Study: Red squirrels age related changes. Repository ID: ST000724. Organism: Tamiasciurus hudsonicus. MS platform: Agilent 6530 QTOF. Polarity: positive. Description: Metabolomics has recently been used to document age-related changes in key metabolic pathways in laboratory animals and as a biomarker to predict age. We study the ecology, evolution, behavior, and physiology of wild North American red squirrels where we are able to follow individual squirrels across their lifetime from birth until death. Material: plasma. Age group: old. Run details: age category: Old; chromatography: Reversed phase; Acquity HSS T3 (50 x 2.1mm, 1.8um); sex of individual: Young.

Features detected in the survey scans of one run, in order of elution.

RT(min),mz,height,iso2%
21.88,270.651,3.6e3,-
21.88,621.423,3.5e3,-
21.88,613.249,2.8e3,-
21.88,500.310,4.2e3,-
21.88,280.637,3.0e3,-
21.88,574.253,2.5e3,-
21.89,993.595,1.4e4,24
21.89,602.278,6.4e3,25
21.89,774.931,4.2e3,-
21.90,428.374,1.1e4,-
21.90,516.777,7.4e3,-
21.90,525.293,6.4e3,-
21.90,605.389,2.6e3,-
21.91,257.617,8.2e3,-
21.91,403.237,5.7e3,-
21.92,361.235,4.9e3,-
21.92,272.258,3.5e3,-
21.93,433.292,7.8e3,-
21.93,298.256,4.0e3,-
21.93,293.216,3.5e3,-
21.93,391.257,3.0e3,-
21.93,393.296,2.6e3,-
21.93,266.639,9.2e3,-
21.93,267.146,2.9e3,-
21.93,255.230,2.6e3,-
21.93,388.393,2.5e3,-
21.93,469.324,2.5e3,-
21.94,333.242,1.1e4,-
21.94,353.213,9.6e3,-
21.94,351.250,4.6e3,-
21.94,269.244,4.6e3,-
21.94,195.132,3.0e3,-
21.95,341.212,1.2e4,-
21.95,305.246,1.1e4,-
21.95,291.202,5.6e3,-
21.95,343.221,4.2e3,-
21.95,368.276,3.4e3,-
21.95,140.961,3.1e3,-
21.95,355.230,2.9e3,-
21.95,172.975,2.7e3,-
